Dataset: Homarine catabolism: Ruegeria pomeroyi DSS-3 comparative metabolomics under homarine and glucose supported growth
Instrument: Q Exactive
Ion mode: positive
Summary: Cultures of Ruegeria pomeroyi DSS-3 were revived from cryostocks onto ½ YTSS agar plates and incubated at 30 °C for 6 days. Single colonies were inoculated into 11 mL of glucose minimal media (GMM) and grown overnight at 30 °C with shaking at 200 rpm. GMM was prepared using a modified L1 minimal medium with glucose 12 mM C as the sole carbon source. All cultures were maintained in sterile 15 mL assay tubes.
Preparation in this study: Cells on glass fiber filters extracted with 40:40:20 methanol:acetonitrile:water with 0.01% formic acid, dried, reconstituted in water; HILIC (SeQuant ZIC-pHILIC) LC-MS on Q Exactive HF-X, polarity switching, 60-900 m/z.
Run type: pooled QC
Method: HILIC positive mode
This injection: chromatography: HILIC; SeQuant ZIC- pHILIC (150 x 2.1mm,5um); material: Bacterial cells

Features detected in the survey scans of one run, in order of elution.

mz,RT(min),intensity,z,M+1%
107.0705,5.94,2.4e4,-,-
78.0344,5.95,4.7e4,-,-
226.9887,5.95,2.6e4,-,-
115.0949,5.95,2.5e4,-,-
329.2793,5.95,2.4e4,-,-
84.0642,5.96,9.5e4,-,-
140.9852,5.96,7.9e4,-,-
156.1018,5.96,4.0e4,-,-
383.3987,5.96,2.8e4,-,-
259.1473,5.96,2.6e4,-,-
195.0270,5.96,2.5e4,-,-
119.0604,5.96,9.1e4,-,-
274.2737,5.96,3.9e4,-,-
133.0759,5.96,2.9e4,-,-
158.1177,5.96,2.5e4,-,-
84.0449,5.96,1.9e4,-,-
98.9846,5.96,3.7e4,-,-
474.8926,5.96,2.1e4,-,-
76.0763,5.96,1.8e4,-,-
241.1543,5.97,6.9e4,-,-
120.0667,5.97,3.7e4,-,-
137.1071,5.97,3.1e4,-,-
179.1624,5.97,2.5e4,-,-
125.0711,5.97,4.1e4,-,-
141.1928,5.97,2.6e4,-,-
112.0872,5.97,2.4e4,-,-
141.5098,5.98,5.5e4,-,-
119.0684,5.98,3.4e4,-,-
99.0935,5.98,2.4e4,-,-
112.0759,5.98,2.1e4,-,-
343.2950,5.98,4.6e4,-,-
151.0967,5.98,2.8e4,-,-
208.1693,5.98,2.6e4,-,-
313.1751,5.98,2.3e4,-,-
279.1590,5.98,2.1e4,-,-
141.0424,5.98,8.3e4,-,-
298.1141,5.98,4.2e4,-,-
62.9825,5.98,1.9e4,-,-
82.0531,5.99,3.7e4,-,-
113.1075,5.99,2.0e4,-,-
89.0714,5.99,2.6e4,-,-
226.1798,5.99,2.4e4,-,-
232.1192,5.99,2.3e4,-,-
123.8766,5.99,2.2e4,-,-
536.1646,6.00,4.6e4,-,-
67.0423,6.00,2.5e4,-,-
161.1071,6.00,1.2e5,-,-
81.0452,6.00,9.4e4,-,-
112.1124,6.00,2.8e4,-,-
290.2685,6.01,3.6e4,-,-
137.1071,6.01,3.5e4,-,-
400.8867,6.01,2.6e4,-,-
91.0420,6.01,2.6e4,-,-
141.1048,6.01,8.6e4,-,-
152.0568,6.01,3.1e4,-,-
96.0766,6.02,4.9e4,-,-
133.0758,6.02,3.6e4,-,-
537.1662,6.02,1.9e4,-,-
78.0345,6.02,5.8e4,-,-
144.0809,6.02,5.2e4,-,-
80.0500,6.02,4.8e4,-,-
105.0449,6.02,4.6e4,-,-
244.2633,6.02,2.8e4,-,-
469.9376,6.02,2.2e4,-,-
256.2633,6.02,2.1e4,-,-
86.0969,6.02,1.8e4,-,-
492.3232,6.03,5.9e4,-,-
107.0705,6.03,2.4e4,-,-
80.0500,6.04,4.2e4,-,-
151.1309,6.04,3.9e4,-,-
316.1880,6.04,3.9e4,-,-
120.0667,6.04,3.9e4,-,-
148.1120,6.04,3.9e4,-,-
124.0871,6.04,3.7e4,-,-
112.0872,6.04,3.1e4,-,-
190.0498,6.04,2.5e4,-,-
76.0763,6.04,1.8e4,-,-
339.2638,6.05,6.0e4,-,-
195.1226,6.05,3.0e4,-,-
95.0697,6.05,2.5e4,-,-
400.2434,6.05,2.3e4,-,-
256.2632,6.05,2.3e4,-,-
141.5098,6.06,8.1e4,-,-
196.1079,6.06,5.4e4,-,-
99.0556,6.06,2.7e4,-,-
96.0812,6.06,1.9e4,-,-
105.0447,6.06,4.0e4,-,-
104.1073,6.06,2.6e4,-,-
123.8770,6.06,2.1e4,-,-
316.2846,6.06,1.8e4,-,-
96.0448,6.06,9.0e4,-,-
84.0574,6.06,1.9e4,-,-
163.0557,6.07,9.1e4,-,-
91.0295,6.07,8.5e4,-,-
94.0655,6.07,5.0e4,-,-
281.1399,6.07,3.5e4,-,-
226.9874,6.07,3.2e4,-,-
95.0860,6.07,2.0e4,-,-
79.0422,6.08,3.5e4,-,-
148.1120,6.08,2.7e4,-,-
400.8874,6.08,2.4e4,-,-
93.0218,6.08,2.3e4,-,-
81.0453,6.08,1.0e5,-,-
98.0877,6.08,5.5e4,-,-
313.1751,6.08,2.6e4,-,-
104.0372,6.08,2.5e4,-,-
74.0607,6.08,5.0e4,-,-
151.0965,6.09,3.2e4,-,-
140.9847,6.09,3.4e4,-,-
105.0449,6.10,5.3e4,-,-
158.1177,6.10,4.6e4,-,-
125.0711,6.10,3.3e4,-,-
336.3257,6.10,2.2e4,-,-
119.0604,6.11,1.2e5,-,-
96.0766,6.11,4.7e4,-,-
80.0500,6.11,4.0e4,-,-
133.0759,6.11,3.2e4,-,-
152.0568,6.11,3.3e4,-,-
140.1432,6.11,3.2e4,-,-
226.1799,6.11,2.6e4,-,-
119.0685,6.11,2.6e4,-,-
212.1432,6.11,4.4e4,-,-
179.1259,6.11,2.5e4,-,-
99.0939,6.11,2.3e4,-,-
109.1014,6.12,2.1e4,-,-
316.2844,6.12,1.8e4,-,-
226.9901,6.12,2.6e4,-,-
383.3986,6.12,2.4e4,-,-
113.0790,6.12,2.1e4,-,-
140.6391,6.13,8.2e4,-,-
141.5100,6.13,7.8e4,-,-
144.0866,6.13,7.0e4,-,-
140.9171,6.13,3.5e4,-,-
148.1120,6.13,3.5e4,-,-
261.1207,6.13,1.2e5,-,-
120.0666,6.13,3.8e4,-,-
229.1989,6.13,2.1e4,-,-
141.2286,6.14,2.6e4,-,-
116.1071,6.14,4.5e4,-,-
80.0500,6.15,3.9e4,-,-
336.3256,6.15,2.6e4,-,-
91.0421,6.15,2.3e4,-,-
279.1589,6.15,2.3e4,-,-
313.1752,6.15,2.0e4,-,-
130.0501,6.15,2.0e4,-,-
151.1309,6.15,3.9e4,-,-
179.1623,6.15,3.1e4,-,-
64.0165,6.15,6.3e4,-,-
137.1071,6.15,3.0e4,-,-
208.1693,6.15,2.4e4,-,-
226.9866,6.15,2.3e4,-,-
112.0759,6.15,1.9e4,-,-
119.0684,6.16,2.6e4,-,-
236.0728,6.16,2.5e4,-,-
97.0510,6.17,2.2e4,-,-
141.1934,6.17,2.0e4,-,-
95.0694,6.17,1.8e4,-,-
256.1653,6.17,3.2e4,-,-
139.0500,6.17,2.3e4,-,-
136.0215,6.17,2.2e4,-,-
142.1114,6.17,2.0e4,-,-
80.0500,6.17,3.6e4,-,-
384.3578,6.17,2.9e4,-,-
171.1377,6.18,2.2e4,-,-
226.1588,6.18,2.9e4,-,-
198.1277,6.18,2.5e4,-,-
315.3001,6.19,3.5e4,-,-
400.2436,6.19,2.2e4,-,-
179.1257,6.19,2.4e4,-,-
129.0656,6.19,1.8e4,-,-
140.1433,6.20,2.8e4,-,-
141.5101,6.20,4.8e4,-,-
148.0967,6.20,2.5e4,-,-
102.0665,6.20,2.0e4,-,-
383.3990,6.20,1.8e4,-,-
124.0870,6.21,2.5e4,-,-
149.0595,6.21,1.8e4,-,-
107.0705,6.22,2.3e4,-,-
78.0345,6.23,2.0e4,-,-
193.1334,6.24,2.0e4,-,-
391.9601,6.24,2.1e4,-,-
105.0450,6.25,4.6e4,-,-
141.5098,6.26,2.2e4,-,-
320.1699,6.26,2.1e4,-,-
124.0869,6.27,2.7e4,-,-
163.0752,6.27,2.3e4,-,-
277.0946,6.28,2.1e4,-,-
124.0869,6.29,2.5e4,-,-
106.0528,6.29,4.0e4,-,-
133.0634,6.30,1.9e4,-,-
96.0811,6.31,2.1e4,-,-
256.2632,6.32,2.3e4,-,-
195.0270,6.34,4.4e4,-,-
148.0970,6.34,2.2e4,-,-
156.1018,6.36,3.1e4,-,-
143.0837,6.45,2.5e4,-,-
95.0244,6.45,9.9e4,-,-
259.1472,6.49,2.0e4,-,-
132.1018,6.53,5.1e4,-,-
139.0501,6.54,2.0e4,-,-
